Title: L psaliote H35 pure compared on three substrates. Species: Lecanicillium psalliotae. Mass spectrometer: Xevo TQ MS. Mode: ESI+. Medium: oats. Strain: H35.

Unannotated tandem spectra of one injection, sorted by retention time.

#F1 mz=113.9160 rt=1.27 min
96.962 (100)

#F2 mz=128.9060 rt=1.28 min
112.041 (100), 113.046 (8), 113.036 (5)

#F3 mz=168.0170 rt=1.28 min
150.074 (100), 96.961 (26), 128.952 (25), 150.052 (20), 152.037 (11), 151.074 (10), 151.060 (10), 149.072 (9), 97.965 (4), 152.027 (4)

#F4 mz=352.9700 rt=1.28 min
180.090 (100), 200.002 (57), 222.103 (55), 312.132 (34), 248.049 (29), 222.093 (29), 292.927 (27), 172.014 (26), 269.917 (25), 240.030 (24)

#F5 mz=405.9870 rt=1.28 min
172.862 (100), 325.174 (63), 325.148 (60), 131.055 (59), 261.074 (54), 261.867 (53), 318.910 (50), 347.182 (50), 317.064 (48), 301.032 (46)

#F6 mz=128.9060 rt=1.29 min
112.040 (100), 113.042 (7)

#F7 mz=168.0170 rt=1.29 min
150.074 (100), 96.962 (25), 128.950 (21), 152.035 (16), 150.052 (9), 149.074 (7), 112.956 (6), 89.941 (4)

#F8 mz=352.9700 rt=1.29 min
180.090 (100), 222.101 (52), 194.081 (45), 254.873 (42), 224.092 (31), 335.037 (28), 240.033 (27), 180.080 (26), 210.005 (24), 199.998 (20)

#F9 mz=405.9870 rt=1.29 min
363.041 (100), 363.073 (47), 326.974 (43), 310.955 (41), 205.018 (39), 183.999 (37), 339.860 (37), 303.216 (36), 280.067 (33), 345.063 (32)

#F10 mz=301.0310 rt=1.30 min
172.859 (100), 218.866 (91), 212.985 (79), 174.880 (75), 255.055 (66), 173.873 (61), 217.862 (53), 258.990 (44), 215.865 (40), 128.870 (37)

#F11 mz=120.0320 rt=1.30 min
103.053 (100), 118.063 (30), 104.057 (21), 65.043 (20), 92.025 (12), 82.063 (7), 93.064 (6), 91.054 (6), 105.040 (5)

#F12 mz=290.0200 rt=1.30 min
150.075 (100), 275.057 (88), 262.075 (42), 207.029 (39), 264.066 (30), 247.065 (20), 234.076 (18), 246.079 (16), 206.973 (15), 151.037 (13)

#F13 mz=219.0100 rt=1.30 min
201.052 (100), 204.092 (93), 141.011 (51), 201.038 (46), 181.991 (38), 162.088 (27), 165.062 (22), 202.047 (20), 158.975 (19), 145.976 (18)

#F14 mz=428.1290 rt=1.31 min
150.075 (100), 328.974 (34), 346.984 (19), 136.060 (18), 370.009 (9), 151.081 (9), 387.012 (8), 285.108 (8), 345.974 (8), 317.977 (7)

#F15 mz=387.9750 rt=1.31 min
200.001 (100), 243.986 (54), 179.967 (23), 170.988 (23), 238.111 (21), 139.990 (21), 309.173 (19), 164.990 (19), 256.959 (18), 244.997 (17)

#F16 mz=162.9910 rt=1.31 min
124.959 (100), 130.027 (63), 120.080 (38), 149.075 (30), 120.974 (29), 144.047 (28), 145.045 (25), 119.061 (20), 151.013 (18), 103.059 (17)

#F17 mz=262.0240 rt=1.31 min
180.992 (100), 223.908 (74), 222.022 (70), 200.004 (56), 191.068 (56), 179.974 (51), 234.077 (50), 223.011 (48), 173.028 (46), 153.077 (41)

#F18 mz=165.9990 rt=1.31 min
150.073 (100), 96.961 (17), 151.078 (10), 128.946 (8), 128.953 (6), 149.072 (6), 152.034 (6), 120.083 (5), 68.928 (4), 124.958 (4)

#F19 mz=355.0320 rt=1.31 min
180.091 (100), 222.096 (81), 252.993 (33), 256.012 (28), 317.014 (24), 247.956 (23), 227.896 (21), 268.030 (21), 313.234 (21), 125.980 (19)

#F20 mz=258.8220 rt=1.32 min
178.056 (100), 178.966 (92), 157.993 (75), 217.997 (69), 173.964 (59), 234.077 (56), 217.955 (54), 184.972 (54), 201.042 (54), 140.993 (54)

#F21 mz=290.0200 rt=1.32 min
150.075 (100), 275.054 (78), 262.072 (52), 264.064 (33), 246.080 (29), 234.077 (28), 274.074 (21), 245.049 (16), 217.050 (14), 206.042 (14)

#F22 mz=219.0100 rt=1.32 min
141.011 (100), 201.046 (100), 202.041 (42), 204.093 (30), 142.905 (27), 204.958 (25), 180.979 (23), 207.031 (23), 180.086 (22), 204.082 (22)

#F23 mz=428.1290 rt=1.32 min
150.075 (100), 346.984 (39), 285.102 (23), 328.974 (21), 345.974 (17), 387.004 (10), 136.066 (9), 298.119 (8), 329.972 (8), 231.977 (7)

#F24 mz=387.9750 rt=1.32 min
200.001 (100), 243.992 (77), 244.988 (23), 210.885 (19), 302.040 (18), 169.989 (17), 245.017 (16), 306.895 (16), 253.988 (16), 351.020 (15)

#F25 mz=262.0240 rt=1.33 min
234.080 (100), 222.021 (62), 236.072 (56), 221.984 (55), 207.027 (55), 220.997 (52), 222.998 (52), 180.955 (51), 169.003 (49), 218.054 (48)

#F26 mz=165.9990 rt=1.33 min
150.074 (100), 128.950 (13), 96.961 (11), 152.034 (9), 151.077 (6)

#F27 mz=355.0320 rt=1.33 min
180.087 (100), 200.000 (98), 124.992 (51), 341.020 (37), 164.868 (37), 233.001 (30), 240.028 (29), 222.100 (27), 246.838 (27), 259.010 (25)

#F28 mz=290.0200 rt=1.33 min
150.073 (100), 275.054 (83), 207.025 (32), 262.073 (31), 246.082 (26), 264.076 (22), 245.047 (19), 234.077 (17), 191.034 (16), 186.060 (15)

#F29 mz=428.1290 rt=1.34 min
150.074 (100), 328.976 (24), 346.982 (15), 149.070 (9), 345.974 (8), 260.992 (7), 344.976 (6), 285.105 (6), 98.985 (6), 329.975 (6)

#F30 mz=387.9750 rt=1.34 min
200.003 (100), 243.991 (74), 202.007 (23), 345.083 (22), 241.038 (20), 201.009 (19), 187.106 (16), 169.992 (15), 306.981 (15), 343.197 (15)

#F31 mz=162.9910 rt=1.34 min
83.929 (100), 124.953 (94), 120.085 (65), 135.068 (58), 145.038 (54), 149.064 (46), 122.061 (43), 95.053 (42), 136.033 (40), 147.021 (39)

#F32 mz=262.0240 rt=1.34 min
234.076 (100), 247.165 (96), 178.963 (84), 182.011 (75), 146.058 (65), 160.014 (61), 184.979 (58), 220.014 (55), 221.967 (55), 207.035 (54)

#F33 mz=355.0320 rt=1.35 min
180.088 (100), 200.001 (45), 229.022 (31), 268.003 (30), 209.984 (26), 97.966 (26), 250.010 (23), 256.025 (20), 339.128 (19), 137.014 (19)

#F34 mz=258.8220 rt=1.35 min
184.977 (100), 200.004 (64), 234.078 (58), 176.003 (49), 217.985 (49), 219.058 (42), 152.989 (39), 147.064 (38), 219.991 (36), 206.084 (34)

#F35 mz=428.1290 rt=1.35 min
150.073 (100), 328.975 (22), 346.984 (21), 370.006 (14), 345.975 (14), 298.118 (11), 98.989 (10), 158.973 (10), 285.107 (8), 386.994 (8)

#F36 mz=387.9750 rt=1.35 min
199.999 (100), 243.993 (73), 139.978 (31), 299.928 (15), 346.169 (13), 282.991 (13), 234.979 (12), 245.002 (12), 301.002 (11), 260.965 (11)

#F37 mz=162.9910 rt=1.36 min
149.073 (100), 124.957 (86), 120.084 (53), 103.053 (39), 120.076 (29), 107.066 (25), 84.960 (21), 149.018 (21), 139.035 (20), 139.091 (20)

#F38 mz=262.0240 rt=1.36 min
178.968 (100), 179.976 (67), 200.002 (58), 246.080 (53), 174.094 (52), 244.994 (50), 222.992 (45), 181.999 (40), 234.083 (37), 151.924 (36)

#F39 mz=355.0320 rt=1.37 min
199.998 (100), 314.032 (65), 180.088 (62), 266.991 (57), 154.977 (52), 341.009 (45), 238.040 (38), 341.030 (38), 222.099 (37), 262.008 (36)

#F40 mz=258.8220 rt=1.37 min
179.950 (100), 178.961 (85), 184.976 (78), 173.966 (74), 224.090 (71), 146.063 (67), 234.074 (65), 219.937 (64), 179.975 (63), 155.976 (61)

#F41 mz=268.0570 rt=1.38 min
136.062 (100), 184.005 (93), 228.016 (87), 153.994 (9), 185.011 (9), 154.019 (7), 137.065 (6), 141.994 (6), 180.967 (5), 184.984 (5)

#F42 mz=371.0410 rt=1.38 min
228.016 (100), 355.073 (64), 356.073 (26), 266.992 (13), 256.005 (12), 267.006 (11), 229.019 (10), 292.031 (9), 198.996 (9), 97.025 (8)

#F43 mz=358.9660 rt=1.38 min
341.018 (100), 276.076 (36), 340.247 (32), 276.030 (29), 224.051 (29), 86.101 (27), 241.981 (27), 173.060 (26), 301.068 (24), 324.036 (22)

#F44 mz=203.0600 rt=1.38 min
163.039 (100), 146.091 (39), 172.073 (27), 110.015 (20), 147.099 (20), 86.058 (18), 164.978 (18), 147.066 (15), 110.905 (13), 98.975 (13)

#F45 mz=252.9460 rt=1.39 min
81.022 (100), 212.036 (97), 169.988 (95), 207.064 (83), 194.075 (71), 168.991 (68), 168.058 (59), 173.987 (58), 136.059 (55), 213.989 (52)

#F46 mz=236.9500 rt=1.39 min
197.990 (100), 200.000 (93), 153.999 (86), 154.978 (68), 221.977 (55), 196.011 (53), 173.991 (50), 198.997 (50), 168.017 (48), 195.917 (43)

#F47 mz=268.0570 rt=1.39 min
184.007 (100), 136.062 (90), 228.016 (60), 185.007 (17), 227.996 (16), 137.063 (11), 180.970 (9), 227.987 (7), 100.969 (5), 226.002 (5)

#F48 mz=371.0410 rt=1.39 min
228.021 (100), 355.068 (91), 266.996 (62), 356.073 (36), 267.995 (25), 229.016 (20), 201.009 (14), 174.992 (13), 179.004 (13), 244.994 (12)

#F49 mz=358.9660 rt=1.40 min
200.002 (100), 341.018 (52), 340.241 (40), 342.007 (39), 256.935 (38), 299.893 (38), 317.987 (38), 257.896 (34), 169.993 (33), 316.964 (32)

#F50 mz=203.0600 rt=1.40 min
87.047 (100), 146.093 (65), 163.033 (60), 142.040 (54), 203.060 (51), 165.006 (48), 172.074 (45), 187.017 (44), 146.112 (41), 184.007 (37)

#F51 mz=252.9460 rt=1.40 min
169.990 (100), 213.017 (82), 212.043 (45), 192.980 (44), 183.931 (40), 136.064 (40), 213.038 (36), 213.055 (35), 170.977 (34), 239.037 (33)

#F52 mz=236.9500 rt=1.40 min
199.999 (100), 156.018 (94), 196.990 (69), 217.015 (65), 192.979 (47), 195.000 (47), 153.994 (47), 156.964 (46), 154.980 (45), 139.977 (42)

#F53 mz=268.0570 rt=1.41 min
228.016 (100), 136.061 (90), 184.006 (81), 227.994 (34), 182.989 (12), 185.006 (11), 137.064 (10), 154.017 (9), 229.022 (8), 199.994 (7)

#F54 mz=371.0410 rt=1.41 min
228.021 (100), 355.070 (49), 267.004 (26), 326.099 (15), 267.995 (14), 200.002 (14), 268.992 (14), 356.071 (13), 332.995 (11), 326.956 (10)

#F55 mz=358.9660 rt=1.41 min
341.026 (100), 200.009 (63), 211.025 (56), 320.067 (50), 213.969 (47), 315.925 (45), 231.979 (45), 300.871 (45), 322.951 (43), 200.962 (43)

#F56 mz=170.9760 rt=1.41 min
96.961 (100), 152.035 (69), 128.952 (60), 89.940 (55), 112.955 (51), 130.967 (25), 128.964 (18), 152.049 (16), 132.079 (11), 150.072 (8)

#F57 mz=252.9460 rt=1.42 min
234.068 (100), 212.040 (95), 168.011 (60), 167.008 (58), 214.032 (57), 149.916 (53), 238.018 (50), 213.977 (47), 213.014 (47), 114.970 (42)

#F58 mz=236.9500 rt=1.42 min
156.009 (100), 200.002 (97), 154.976 (76), 153.997 (53), 199.993 (52), 198.989 (51), 147.966 (47), 190.054 (46), 156.964 (45), 197.981 (44)

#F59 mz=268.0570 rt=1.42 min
184.006 (100), 228.015 (67), 136.061 (60), 185.009 (14), 227.990 (12), 180.973 (10), 182.011 (10), 226.999 (9), 153.997 (8), 198.980 (8)

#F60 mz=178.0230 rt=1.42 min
98.962 (100), 139.987 (73), 96.960 (50), 162.079 (42), 95.971 (32), 139.966 (16), 150.076 (14), 109.966 (14), 96.979 (13), 119.033 (12)

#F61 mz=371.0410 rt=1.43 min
228.019 (100), 355.065 (42), 356.064 (30), 267.000 (26), 268.004 (15), 334.027 (13), 239.904 (12), 357.074 (10), 281.052 (9), 200.001 (9)

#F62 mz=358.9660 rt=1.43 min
320.027 (100), 341.019 (93), 273.005 (71), 155.125 (70), 217.873 (59), 200.003 (55), 205.979 (50), 269.076 (48), 319.219 (48), 231.978 (47)

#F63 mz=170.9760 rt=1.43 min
96.962 (100), 112.959 (49), 152.032 (37), 89.941 (33), 130.008 (31), 130.033 (25), 128.949 (24), 130.964 (22), 113.966 (20), 71.929 (15)

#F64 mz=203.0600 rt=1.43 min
163.039 (100), 172.072 (70), 146.093 (49), 172.043 (34), 201.086 (26), 178.059 (21), 185.125 (20), 146.005 (17), 189.028 (17), 143.008 (17)

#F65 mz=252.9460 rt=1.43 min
136.061 (100), 212.042 (55), 169.993 (47), 213.020 (45), 137.963 (37), 213.971 (36), 210.988 (36), 213.981 (35), 126.948 (31), 211.998 (29)

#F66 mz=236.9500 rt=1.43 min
200.000 (100), 153.995 (76), 196.005 (74), 156.012 (65), 154.980 (57), 155.008 (42), 156.031 (34), 198.006 (33), 172.989 (28), 197.988 (25)

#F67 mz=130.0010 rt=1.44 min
112.039 (100)

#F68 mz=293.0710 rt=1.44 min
150.073 (100), 275.054 (56), 209.985 (19), 252.991 (17), 136.038 (15), 136.076 (13), 136.062 (13), 264.061 (13), 247.108 (11), 191.032 (9)

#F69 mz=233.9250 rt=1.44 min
192.980 (100), 193.930 (97), 180.056 (89), 163.037 (80), 151.978 (60), 173.920 (53), 195.927 (49), 175.917 (47), 172.989 (46), 195.086 (43)

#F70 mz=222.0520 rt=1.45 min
97.968 (100), 141.958 (38), 207.032 (24), 204.087 (19), 183.932 (17), 181.993 (16), 142.906 (16), 137.964 (14), 158.975 (14), 140.964 (11)

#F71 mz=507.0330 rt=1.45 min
372.053 (100), 266.000 (62), 338.022 (48), 248.883 (47), 216.012 (44), 262.053 (42), 472.038 (42), 318.793 (41), 345.974 (39), 228.011 (39)

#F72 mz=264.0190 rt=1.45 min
136.064 (100), 182.014 (36), 216.989 (20), 226.000 (19), 245.048 (18), 120.079 (18), 217.047 (17), 224.974 (16), 192.028 (15), 236.064 (15)

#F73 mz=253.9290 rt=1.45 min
168.991 (100), 212.034 (76), 194.108 (65), 215.987 (58), 151.969 (56), 215.031 (54), 192.993 (50), 169.991 (49), 126.001 (46), 214.039 (41)

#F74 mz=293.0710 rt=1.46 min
150.074 (100), 275.054 (36), 252.988 (24), 253.975 (18), 209.983 (18), 136.061 (16), 136.076 (13), 136.040 (12), 275.041 (11), 151.071 (10)

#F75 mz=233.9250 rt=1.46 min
163.038 (100), 193.932 (43), 175.922 (32), 194.950 (28), 196.004 (23), 121.995 (21), 193.010 (18), 179.106 (15), 172.989 (15), 192.010 (14)

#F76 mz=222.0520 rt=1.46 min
97.969 (100), 141.957 (70), 113.961 (37), 142.909 (29), 183.934 (25), 204.085 (24), 165.053 (19), 184.008 (18), 207.034 (17), 137.961 (16)

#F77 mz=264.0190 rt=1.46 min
136.062 (100), 151.926 (38), 222.982 (26), 120.083 (23), 228.015 (22), 181.980 (20), 225.994 (16), 136.871 (16), 221.987 (15), 180.976 (15)

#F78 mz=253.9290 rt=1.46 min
169.987 (100), 213.976 (87), 137.059 (41), 185.003 (40), 213.040 (35), 212.972 (33), 195.022 (30), 210.994 (30), 123.985 (30), 144.988 (29)

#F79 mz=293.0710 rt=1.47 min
150.073 (100), 275.051 (29), 253.975 (18), 136.040 (15), 149.072 (14), 209.983 (11), 136.063 (11), 252.989 (11), 264.065 (10), 255.064 (9)

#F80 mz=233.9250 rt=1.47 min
163.039 (100), 193.933 (16), 175.923 (15), 214.014 (15), 196.012 (14), 194.953 (11), 198.077 (10), 218.038 (10), 194.006 (10), 167.993 (10)

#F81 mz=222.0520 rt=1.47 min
97.968 (100), 204.087 (58), 141.957 (41), 113.962 (27), 142.906 (15), 113.969 (13), 183.925 (13), 183.936 (12), 183.981 (12), 206.117 (11)

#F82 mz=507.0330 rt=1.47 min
336.013 (100), 228.019 (75), 368.040 (63), 394.059 (52), 279.014 (45), 256.970 (43), 217.012 (42), 491.049 (33), 221.970 (32), 336.031 (32)

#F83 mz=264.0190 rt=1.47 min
136.066 (100), 182.009 (37), 96.962 (24), 97.011 (23), 139.981 (23), 180.042 (22), 201.999 (21), 226.001 (21), 222.015 (19), 136.055 (19)

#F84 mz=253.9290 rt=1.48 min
169.990 (100), 212.039 (91), 211.996 (53), 207.018 (42), 213.973 (42), 126.001 (39), 200.988 (38), 213.997 (37), 238.071 (37), 151.976 (36)

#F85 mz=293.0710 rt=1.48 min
150.074 (100), 252.991 (26), 275.054 (25), 209.987 (20), 136.042 (15), 293.071 (10), 236.069 (9), 276.060 (7), 264.059 (7), 254.011 (7)

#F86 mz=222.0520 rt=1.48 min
97.969 (100), 183.932 (62), 141.960 (60), 142.906 (39), 137.965 (30), 204.089 (26), 139.981 (26), 207.032 (22), 182.964 (17), 162.076 (17)

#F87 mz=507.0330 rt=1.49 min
228.013 (100), 335.154 (79), 472.031 (76), 489.036 (61), 86.096 (59), 364.040 (57), 332.967 (56), 470.980 (53), 336.023 (53), 395.025 (50)

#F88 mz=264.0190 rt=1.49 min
136.060 (100), 182.011 (41), 198.981 (37), 180.974 (28), 181.957 (26), 218.055 (20), 207.029 (19), 222.023 (18), 181.978 (17), 228.024 (16)

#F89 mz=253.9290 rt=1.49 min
169.991 (100), 213.977 (68), 212.039 (48), 151.979 (44), 149.964 (44), 223.025 (39), 194.069 (37), 212.986 (36), 127.936 (27), 157.987 (27)

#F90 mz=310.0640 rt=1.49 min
136.062 (100), 180.088 (96), 275.055 (37), 264.063 (33), 292.059 (25), 181.089 (15), 274.062 (9), 162.078 (9), 207.028 (8), 292.087 (8)

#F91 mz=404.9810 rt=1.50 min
345.014 (100), 215.990 (81), 200.000 (76), 301.951 (50), 260.963 (44), 291.003 (37), 323.921 (36), 300.026 (34), 290.874 (33), 300.042 (31)

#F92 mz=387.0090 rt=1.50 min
243.989 (100), 200.000 (95), 298.993 (17), 213.955 (15), 201.004 (11), 139.993 (10), 244.990 (10), 387.012 (8), 345.997 (7), 177.091 (7)

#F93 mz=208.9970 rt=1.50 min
191.033 (100), 152.071 (41), 134.056 (9), 134.064 (8), 170.988 (6), 192.039 (6), 122.059 (5), 169.992 (5), 126.945 (5), 163.038 (4)

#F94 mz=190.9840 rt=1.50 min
150.073 (100), 138.066 (18), 149.072 (7), 151.077 (5)

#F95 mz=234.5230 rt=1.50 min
163.040 (100), 195.086 (72), 193.929 (60), 196.006 (47), 136.074 (41), 154.982 (40), 175.918 (35), 179.109 (34), 198.077 (33), 192.978 (32)

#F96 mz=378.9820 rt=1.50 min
235.956 (100), 345.013 (63), 294.072 (61), 225.965 (60), 166.058 (49), 109.981 (47), 281.847 (43), 233.963 (41), 296.018 (37), 335.167 (36)

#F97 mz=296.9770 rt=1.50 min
281.054 (100), 200.003 (65), 211.014 (55), 209.982 (44), 197.964 (44), 183.114 (43), 170.026 (41), 212.991 (40), 167.039 (39), 235.006 (37)

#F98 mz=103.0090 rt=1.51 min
77.039 (100), 74.015 (15), 78.033 (10)

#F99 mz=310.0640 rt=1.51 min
180.088 (100), 136.062 (65), 275.054 (26), 264.062 (20), 274.071 (16), 292.077 (15), 181.092 (9), 191.032 (9), 292.053 (8), 162.079 (7)

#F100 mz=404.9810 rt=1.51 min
345.009 (100), 168.040 (97), 337.940 (88), 317.994 (85), 286.935 (85), 200.000 (78), 321.021 (66), 171.982 (61), 192.955 (60), 240.035 (59)

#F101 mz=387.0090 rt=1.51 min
243.990 (100), 199.998 (77), 298.991 (44), 249.994 (40), 228.016 (34), 345.022 (32), 270.009 (30), 284.036 (30), 244.010 (29), 301.005 (29)

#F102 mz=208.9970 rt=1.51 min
191.033 (100), 152.070 (63), 134.058 (25), 192.039 (15), 128.956 (10), 113.963 (9), 140.072 (7), 168.947 (7), 137.060 (6), 182.977 (5)

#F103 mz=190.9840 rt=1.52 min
150.074 (100), 138.067 (33), 149.074 (7), 151.076 (5)

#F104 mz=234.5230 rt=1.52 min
193.931 (100), 154.978 (85), 196.010 (73), 152.909 (70), 194.954 (65), 114.949 (58), 179.107 (53), 180.065 (51), 172.990 (50), 155.969 (47)

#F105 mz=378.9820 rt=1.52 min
219.148 (100), 337.187 (66), 340.012 (65), 266.119 (64), 363.139 (54), 338.901 (54), 297.155 (53), 264.024 (51), 150.973 (49), 263.009 (46)

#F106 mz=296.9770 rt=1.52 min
281.054 (100), 258.992 (27), 217.863 (24), 155.967 (21), 256.973 (21), 211.010 (20), 223.998 (19), 176.946 (18), 144.008 (18), 211.992 (18)

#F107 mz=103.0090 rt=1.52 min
77.041 (100), 76.032 (19)

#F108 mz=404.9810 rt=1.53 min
330.390 (100), 339.025 (93), 304.990 (75), 345.018 (68), 237.865 (66), 275.018 (64), 357.214 (54), 221.005 (48), 277.962 (48), 360.125 (48)

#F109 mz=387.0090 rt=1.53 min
298.995 (100), 263.901 (68), 210.975 (63), 238.023 (58), 242.005 (55), 346.051 (54), 318.026 (49), 254.959 (48), 298.983 (46), 368.983 (43)

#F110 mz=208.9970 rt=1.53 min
152.070 (100), 191.034 (100), 134.063 (37), 192.035 (13), 153.072 (12), 140.070 (12), 151.088 (9), 124.077 (8), 163.035 (7), 128.935 (6)

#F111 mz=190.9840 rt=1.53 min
138.068 (100), 150.073 (77), 149.025 (19), 154.051 (14), 109.950 (12), 135.043 (10), 105.977 (7), 149.967 (7), 133.015 (6), 149.075 (5)

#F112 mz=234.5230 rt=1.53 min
193.929 (100), 195.992 (97), 196.009 (96), 113.964 (81), 195.086 (69), 220.005 (66), 201.063 (62), 197.012 (61), 179.106 (53), 194.953 (44)

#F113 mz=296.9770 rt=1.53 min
281.053 (100), 211.018 (43), 125.025 (32), 258.985 (30), 281.039 (29), 255.004 (27), 255.064 (24), 210.991 (23), 195.988 (23), 188.863 (22)

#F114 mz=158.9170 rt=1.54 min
135.073 (100), 114.956 (86), 142.911 (86), 139.978 (80), 53.942 (75), 141.008 (58), 142.901 (58), 135.063 (52), 119.041 (49), 102.966 (40)

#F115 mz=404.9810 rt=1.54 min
345.022 (100), 262.953 (80), 322.882 (74), 388.107 (63), 314.314 (57), 317.026 (54), 144.995 (52), 310.991 (51), 325.173 (50), 255.993 (48)

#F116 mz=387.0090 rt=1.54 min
298.997 (100), 280.986 (45), 113.976 (38), 313.009 (37), 237.983 (35), 370.107 (34), 266.914 (32), 270.905 (31), 299.995 (31), 371.980 (31)

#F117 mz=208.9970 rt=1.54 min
152.070 (100), 191.034 (68), 134.060 (52), 140.069 (16), 169.097 (10), 126.949 (9), 141.082 (8), 163.036 (7), 151.087 (7), 153.077 (6)

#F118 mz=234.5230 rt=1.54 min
193.934 (100), 180.067 (77), 196.978 (60), 180.989 (59), 221.091 (59), 154.979 (55), 216.088 (46), 83.013 (43), 190.950 (41), 162.057 (40)
